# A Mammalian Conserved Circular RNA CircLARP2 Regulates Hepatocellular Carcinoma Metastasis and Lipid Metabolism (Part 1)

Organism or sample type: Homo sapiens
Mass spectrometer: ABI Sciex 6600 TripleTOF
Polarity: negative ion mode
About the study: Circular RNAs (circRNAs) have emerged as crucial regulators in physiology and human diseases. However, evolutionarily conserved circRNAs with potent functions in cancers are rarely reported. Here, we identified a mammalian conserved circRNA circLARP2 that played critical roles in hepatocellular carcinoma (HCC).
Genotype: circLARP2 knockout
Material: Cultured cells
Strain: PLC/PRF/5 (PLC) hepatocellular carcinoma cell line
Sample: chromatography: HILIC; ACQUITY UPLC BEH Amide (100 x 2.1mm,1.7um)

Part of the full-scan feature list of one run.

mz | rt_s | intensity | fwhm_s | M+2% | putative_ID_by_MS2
389.029 | 313 | 4.8e4 | 20 | - |
1166.056 | 313 | 2.2e4 | 11 | - |
920.049 | 313 | 2.2e4 | 9 | - |
1002.553 | 313 | 1.8e4 | 9 | - |
143.021 | 313 | 1.7e4 | 26 | - |
1125.564 | 313 | 1.6e4 | 11 | - |
225.024 | 313 | 1.5e4 | 20 | - |
223.020 | 314 | 1.1e6 | 21 | - |
798.047 | 314 | 1.3e5 | 14 | 6 |
1044.049 | 314 | 4.9e4 | 11 | - |
1002.057 | 314 | 3.3e4 | 3 | - |
1084.053 | 314 | 2.8e4 | 10 | - |
385.816 | 314 | 1.0e4 | 9 | - |
553.038 | 315 | 5.0e4 | 7 | - |
656.989 | 316 | 2.0e4 | 3 | - |
140.582 | 317 | 1.1e4 | 24 | - |
985.009 | 319 | 3.3e4 | 18 | - |
574.991 | 319 | 1.9e4 | 8 | - |
963.053 | 320 | 8.9e3 | 4 | - |
903.005 | 321 | 3.5e4 | 18 | - |
822.004 | 321 | 1.0e4 | 15 | - |
740.005 | 322 | 9.0e3 | 9 | - |
574.993 | 322 | 2.7e4 | 4 | - |
567.006 | 322 | 8.8e3 | 16 | - |
821.004 | 323 | 3.9e4 | 18 | - |
656.996 | 323 | 3.0e4 | 12 | - |
739.003 | 324 | 3.9e4 | 16 | - |
492.989 | 324 | 1.5e4 | 11 | - |
263.017 | 324 | 1.3e4 | 3 | - |
410.985 | 324 | 2.3e4 | 13 | - |
427.017 | 324 | 1.4e4 | 12 | - |
345.015 | 325 | 2.4e4 | 8 | - |
509.020 | 326 | 1.0e4 | 9 | - |
60.018 | 328 | 2.0e4 | 119 | - |
498.055 | 330 | 2.4e4 | 2 | - |
580.063 | 330 | 1.9e4 | 2 | - |
662.064 | 330 | 1.4e4 | 2 | - |
334.048 | 330 | 4.5e4 | 3 | - |
416.051 | 330 | 4.1e4 | 3 | - |
363.074 | 330 | 4.0e4 | 3 | - |
474.106 | 330 | 4.0e4 | 2 | - |
252.046 | 330 | 2.7e4 | 3 | - |
527.080 | 330 | 1.9e4 | 2 | - |
556.108 | 330 | 1.8e4 | 2 | - |
212.053 | 330 | 9.9e3 | 3 | - |
609.082 | 330 | 9.6e3 | 2 | - |
170.043 | 331 | 1.5e5 | 5 | - |
503.129 | 331 | 6.1e4 | 2 | - |
392.103 | 331 | 5.0e4 | 3 | - |
281.072 | 331 | 2.1e4 | 3 | - |
293.003 | 331 | 1.2e4 | 4 | - |
725.190 | 331 | 1.2e4 | 2 | - |
199.069 | 332 | 7.0e5 | 3 | 1 |
421.129 | 332 | 1.2e5 | 4 | - |
532.156 | 332 | 7.9e4 | 3 | - |
310.099 | 332 | 4.6e4 | 3 | - |
643.186 | 332 | 2.4e4 | 3 | - |
322.030 | 332 | 1.3e4 | 4 | - |
211.001 | 332 | 7.6e4 | 4 | 2 | C5H8O7P-
128.033 | 332 | 9.5e3 | 9 | - |
88.040 | 333 | 3.9e5 | 7 | - |
311.098 | 333 | 6.2e4 | 6 | 4 |
400.144 | 333 | 4.7e4 | 5 | - |
241.090 | 334 | 2.1e5 | 4 | - |
161.046 | 334 | 2.7e4 | 5 | - |
352.118 | 334 | 1.3e4 | 6 | - |
442.165 | 334 | 1.0e5 | 5 | 3 |
130.061 | 334 | 6.6e4 | 5 | - |
265.102 | 334 | 2.1e4 | 5 | - |
288.081 | 334 | 1.3e4 | 5 | 5 |
394.141 | 335 | 8.8e3 | 5 | - |
283.111 | 336 | 8.0e5 | 5 | 1 |
858.420 | 336 | 1.4e4 | 4 | 13 |
212.064 | 336 | 1.5e4 | 6 | - |
152.044 | 336 | 1.1e4 | 6 | - |
135.030 | 338 | 2.2e4 | 11 | - |
269.097 | 338 | 9.0e3 | 4 | - |
229.080 | 339 | 1.0e4 | 3 | - |
239.078 | 340 | 3.2e4 | 4 | - | C8H15O8-
271.101 | 340 | 2.6e4 | 4 | - |
200.054 | 342 | 2.0e4 | 8 | - |
259.090 | 343 | 6.1e5 | 7 | 1 |
400.129 | 343 | 2.1e4 | 7 | - |
572.112 | 343 | 9.2e3 | 4 | - |
245.095 | 343 | 8.9e3 | 4 | - |
118.051 | 344 | 4.8e5 | 13 | - |
430.155 | 344 | 2.9e5 | 5 | 2 |
595.142 | 344 | 3.1e4 | 4 | 5 | C20H24N10O10P-
311.098 | 344 | 1.6e4 | 5 | - |
161.046 | 344 | 9.6e3 | 6 | - |
639.346 | 346 | 1.8e4 | 4 | 7 |
173.093 | 347 | 2.2e4 | 8 | - |
245.042 | 347 | 8.1e5 | 3 | 1 | C6H14O8P-
386.083 | 347 | 4.4e4 | 4 | 3 |
152.996 | 347 | 9.3e3 | 4 | - |
896.484 | 349 | 3.9e4 | 4 | 11 |
215.064 | 350 | 1.9e4 | 8 | 3 |
203.028 | 350 | 9.1e3 | 25 | - |
74.024 | 351 | 2.7e5 | 14 | 1 |
155.046 | 351 | 1.1e4 | 18 | - | C6H7N2O3-
